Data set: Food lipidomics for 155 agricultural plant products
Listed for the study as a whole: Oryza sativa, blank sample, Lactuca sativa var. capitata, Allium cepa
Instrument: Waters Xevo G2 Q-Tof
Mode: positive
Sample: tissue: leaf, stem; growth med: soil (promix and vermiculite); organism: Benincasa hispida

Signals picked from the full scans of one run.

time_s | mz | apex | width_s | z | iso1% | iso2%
457 | 445.3839 | 7.2e2 | 9 | - | - | -
457 | 596.4906 | 7.2e2 | 14 | - | - | -
457 | 1394.0081 | 7.0e2 | 16 | - | - | -
457 | 413.3237 | 6.8e2 | 11 | - | - | -
457 | 691.5050 | 6.2e2 | 29 | - | - | -
457 | 335.2717 | 5.2e2 | 7 | - | - | -
457 | 347.2732 | 3.8e2 | 16 | - | - | -
457 | 626.4314 | 3.4e2 | 8 | - | - | -
458 | 177.1646 | 1.8e3 | 7 | 1 | 19 | -
458 | 147.9320 | 1.7e3 | 17 | - | - | -
458 | 1179.7753 | 1.7e3 | 6 | 1 | 107 | -
458 | 668.6625 | 1.5e3 | 7 | - | - | -
458 | 597.4300 | 1.4e3 | 6 | 1 | 32 | -
458 | 551.4291 | 1.3e3 | 13 | 1 | 42 | -
458 | 552.4232 | 1.1e3 | 8 | - | - | -
458 | 756.5554 | 1.1e3 | 14 | - | - | -
458 | 689.4846 | 1.1e3 | 11 | - | - | -
458 | 128.1040 | 7.2e2 | 8 | - | - | -
458 | 338.3445 | 6.6e2 | 13 | - | - | -
458 | 269.2259 | 6.2e2 | 14 | - | - | -
458 | 413.3169 | 5.6e2 | 9 | - | - | -
458 | 695.4566 | 4.9e2 | 29 | - | - | -
458 | 301.2155 | 4.7e2 | 14 | - | - | -
458 | 804.7103 | 4.2e2 | 6 | - | - | -
458 | 699.5188 | 3.7e2 | 12 | - | - | -
458 | 255.2096 | 3.2e2 | 12 | - | - | -
459 | 445.3790 | 1.3e3 | 10 | - | - | -
459 | 190.9579 | 1.2e3 | 25 | - | - | -
459 | 754.6859 | 1.1e3 | 7 | - | - | -
459 | 782.7013 | 1.1e3 | 13 | - | - | -
459 | 595.4590 | 1.1e3 | 10 | - | - | -
459 | 688.4992 | 9.6e2 | 14 | - | - | -
459 | 643.4305 | 7.2e2 | 9 | - | - | -
459 | 713.4929 | 6.0e2 | 32 | - | - | -
459 | 580.4213 | 5.6e2 | 4 | - | - | -
459 | 1471.0407 | 3.9e2 | 9 | - | - | -
459 | 748.5917 | 3.7e2 | 18 | - | - | -
459 | 760.5873 | 3.7e2 | 29 | - | - | -
459 | 870.6324 | 3.7e2 | 7 | - | - | -
459 | 1467.9968 | 3.2e2 | 11 | - | - | -
460 | 391.2799 | 1.7e3 | 14 | - | - | -
460 | 792.7112 | 1.4e3 | 9 | - | - | -
460 | 427.3850 | 9.1e2 | 22 | - | - | -
460 | 786.5894 | 8.7e2 | 13 | - | - | -
460 | 536.3240 | 7.7e2 | 9 | - | - | -
460 | 890.5433 | 6.4e2 | 11 | - | - | -
460 | 457.3804 | 5.8e2 | 14 | - | - | -
460 | 715.5085 | 5.2e2 | 38 | - | - | -
460 | 625.4220 | 5.1e2 | 11 | - | - | -
460 | 597.4766 | 4.5e2 | 9 | - | - | -
460 | 1464.9754 | 4.2e2 | 17 | - | - | -
460 | 889.5373 | 4.1e2 | 14 | - | - | -
460 | 748.6220 | 3.5e2 | 9 | - | - | -
462 | 764.6379 | 1.7e3 | 12 | - | - | -
462 | 873.6889 | 9.3e2 | 6 | - | - | -
462 | 984.7968 | 4.6e2 | 10 | - | - | -
464 | 724.7573 | 1.6e3 | 10 | - | - | -
464 | 895.5513 | 9.4e2 | 13 | - | - | -
464 | 982.8136 | 7.0e2 | 7 | - | - | -
464 | 710.4747 | 4.9e2 | 17 | - | - | -
464 | 301.2186 | 4.1e2 | 12 | - | - | -
466 | 710.7377 | 1.6e3 | 9 | - | - | -
466 | 792.5689 | 1.5e3 | 9 | - | - | -
466 | 1467.0306 | 3.3e2 | 14 | - | - | -
469 | 155.1184 | 5.8e2 | 37 | - | - | -
469 | 207.1564 | 5.5e2 | 19 | - | - | -
469 | 781.5566 | 5.1e2 | 36 | - | - | -
471 | 716.5129 | 7.2e2 | 7 | - | - | -
471 | 780.7170 | 5.6e2 | 15 | - | - | -
471 | 759.5588 | 5.2e2 | 14 | - | - | -
471 | 128.1116 | 5.2e2 | 27 | - | - | -
471 | 301.2159 | 4.9e2 | 26 | - | - | -
471 | 392.2818 | 4.4e2 | 16 | - | - | -
471 | 156.1414 | 3.9e2 | 7 | - | - | -
471 | 1053.8819 | 3.5e2 | 14 | - | - | -
471 | 1421.0337 | 3.1e2 | 13 | - | - | -
472 | 690.5040 | 1.4e3 | 31 | - | - | -
472 | 391.2886 | 1.1e3 | 16 | - | - | -
472 | 758.5665 | 8.7e2 | 19 | - | - | -
472 | 747.6015 | 7.4e2 | 21 | - | - | -
472 | 693.4540 | 3.1e2 | 15 | - | - | -
475 | 714.5055 | 1.3e3 | 17 | - | - | -
475 | 128.1077 | 9.0e2 | 24 | - | - | -
475 | 1038.9067 | 5.9e2 | 12 | - | - | -
475 | 898.5587 | 4.0e2 | 11 | - | - | -
475 | 114.0948 | 3.6e2 | 19 | - | - | -
476 | 149.0283 | 5.1e2 | 16 | - | - | -
477 | 986.8476 | 1.4e3 | 11 | - | - | -
477 | 942.8002 | 8.4e2 | 7 | - | - | -
477 | 125.1090 | 6.6e2 | 27 | - | - | -
477 | 745.6002 | 4.7e2 | 12 | - | - | -
477 | 444.3735 | 3.9e2 | 12 | - | - | -
477 | 1077.8982 | 3.6e2 | 17 | - | - | -
479 | 451.4497 | 1.3e3 | 10 | - | - | -
479 | 832.7390 | 8.1e2 | 10 | - | - | -
479 | 1052.8737 | 3.8e2 | 11 | - | - | -
481 | 766.7540 | 1.8e3 | 14 | - | - | -
481 | 1014.8645 | 1.0e3 | 8 | - | - | -
481 | 953.8182 | 8.4e2 | 8 | - | - | -
481 | 952.8183 | 7.8e2 | 11 | - | - | -
481 | 894.5378 | 7.0e2 | 37 | - | - | -
481 | 953.7926 | 5.5e2 | 12 | - | - | -
481 | 954.8007 | 5.4e2 | 13 | - | - | -
483 | 858.7559 | 1.7e3 | 6 | - | - | -
483 | 970.7996 | 6.8e2 | 9 | 1 | 28 | -
483 | 984.8249 | 6.1e2 | 11 | - | - | -
483 | 171.1526 | 5.3e2 | 12 | - | - | -
483 | 677.6733 | 3.9e2 | 11 | - | - | -
483 | 783.6970 | 3.2e2 | 11 | - | - | -
485 | 1131.3164 | 6.3e2 | 4 | - | - | -
485 | 813.7843 | 5.2e2 | 4 | - | - | -
485 | 689.5044 | 3.6e2 | 6 | - | - | -
486 | 821.7492 | 1.4e3 | 11 | - | - | -
486 | 734.7407 | 6.4e2 | 4 | 1 | 54 | -
486 | 783.7369 | 5.6e2 | 7 | - | - | -
486 | 964.8485 | 5.1e2 | 9 | - | - | -
486 | 786.6028 | 3.7e2 | 9 | - | - | -
486 | 740.7444 | 3.5e2 | 5 | - | - | -
487 | 155.1153 | 8.8e2 | 8 | - | - | -
487 | 756.5478 | 8.3e2 | 2 | - | - | -
487 | 190.9609 | 6.2e2 | 42 | - | - | -
487 | 688.4648 | 4.2e2 | 6 | 1 | 46 | -
487 | 911.7904 | 4.1e2 | 5 | - | - | -
487 | 907.5286 | 3.4e2 | 11 | - | - | -
487 | 735.7108 | 3.1e2 | 7 | - | - | -
488 | 724.7022 | 9.7e2 | 4 | - | - | -
488 | 759.5664 | 4.2e2 | 9 | - | - | -
489 | 809.7325 | 7.9e2 | 3 | - | - | -
489 | 1240.9854 | 7.0e2 | 3 | - | - | -
489 | 782.5787 | 5.9e2 | 4 | - | - | -
489 | 1070.3537 | 5.5e2 | 5 | - | - | -
489 | 142.1249 | 5.3e2 | 5 | - | - | -
489 | 678.6814 | 3.8e2 | 7 | - | - | -
489 | 279.1581 | 3.6e2 | 26 | - | - | -
489 | 767.6637 | 3.5e2 | 10 | - | - | -
490 | 139.1227 | 4.6e2 | 36 | - | - | -
490 | 392.2874 | 3.8e2 | 5 | - | - | -
490 | 695.4620 | 3.2e2 | 4 | - | - | -
490 | 1022.8889 | 1.1e3 | 5 | 1 | 89 | -
490 | 926.7928 | 7.3e2 | 7 | - | - | -
490 | 1036.8711 | 6.4e2 | 5 | - | - | -
490 | 1243.0042 | 5.3e2 | 7 | - | - | -
491 | 780.7823 | 1.5e3 | 5 | 1 | 66 | -
491 | 409.3819 | 9.4e2 | 9 | - | - | -
491 | 766.7789 | 6.8e2 | 6 | - | - | -
491 | 381.4092 | 4.8e2 | 5 | - | - | -
491 | 709.6601 | 3.5e2 | 6 | - | - | -
491 | 784.5795 | 3.4e2 | 6 | - | - | -
491 | 721.7040 | 1.4e3 | 6 | - | - | -
491 | 409.3902 | 9.2e2 | 7 | - | - | -
491 | 826.8159 | 9.1e2 | 7 | - | - | -
491 | 725.7486 | 5.3e2 | 5 | - | - | -
491 | 710.7352 | 5.2e2 | 9 | - | - | -
491 | 890.0368 | 4.3e2 | 5 | - | - | -
491 | 709.6760 | 3.3e2 | 11 | - | - | -
491 | 890.8152 | 3.3e2 | 3 | - | - | -
492 | 808.7343 | 1.4e3 | 11 | - | - | -
492 | 714.5083 | 8.8e2 | 14 | - | - | -
492 | 724.7551 | 6.8e2 | 6 | - | - | -
492 | 958.8499 | 6.4e2 | 6 | - | - | -
492 | 850.7775 | 5.8e2 | 8 | - | - | -
492 | 852.7219 | 4.7e2 | 4 | - | - | -
492 | 573.4880 | 3.2e2 | 7 | - | - | -
493 | 128.1055 | 7.5e2 | 5 | - | - | -
493 | 722.7198 | 5.6e2 | 7 | - | - | -
493 | 963.8441 | 5.6e2 | 6 | - | - | -
493 | 962.8334 | 5.1e2 | 6 | - | - | -
493 | 167.0368 | 3.8e2 | 7 | - | - | -
493 | 137.1089 | 3.1e2 | 21 | - | - | -
495 | 169.1337 | 1.5e3 | 78 | - | - | -
495 | 758.5714 | 9.2e2 | 19 | - | - | -
495 | 910.8028 | 5.3e2 | 7 | 1 | 38 | -
495 | 911.7642 | 3.9e2 | 11 | - | - | -
496 | 1002.8693 | 1.2e3 | 6 | - | - | -
496 | 207.1568 | 6.0e2 | 11 | - | - | -
496 | 944.8412 | 4.2e2 | 11 | - | - | -
496 | 1000.8516 | 3.6e2 | 11 | - | - | -
497 | 1003.8542 | 7.2e2 | 6 | - | - | -
497 | 392.2922 | 4.0e2 | 9 | - | - | -
497 | 1064.9017 | 3.5e2 | 15 | - | - | -
498 | 834.7576 | 1.4e3 | 10 | - | - | -
498 | 689.4979 | 6.9e2 | 16 | - | - | -
498 | 982.8468 | 4.3e2 | 4 | - | - | -
498 | 427.3814 | 4.1e2 | 11 | - | - | -
498 | 716.5148 | 3.8e2 | 16 | - | - | -
498 | 114.0900 | 3.7e2 | 7 | - | - | -
498 | 710.4790 | 3.4e2 | 12 | - | - | -
498 | 983.8243 | 3.2e2 | 11 | - | - | -
500 | 1029.8907 | 1.2e3 | 6 | - | - | -
500 | 919.7100 | 1.1e3 | 9 | - | - | -
500 | 756.5485 | 5.9e2 | 13 | - | - | -
500 | 973.8258 | 4.3e2 | 6 | 1 | 75 | -
500 | 723.6757 | 3.4e2 | 5 | - | - | -
501 | 954.7962 | 1.2e3 | 7 | 1 | 40 | 35
501 | 1028.8847 | 1.0e3 | 10 | - | - | -
501 | 893.5410 | 8.4e2 | 4 | - | - | -
501 | 125.1077 | 7.8e2 | 5 | - | - | -
501 | 183.1510 | 7.3e2 | 12 | - | - | -
501 | 714.4969 | 7.3e2 | 16 | - | - | -
501 | 722.6817 | 7.3e2 | 6 | - | - | -
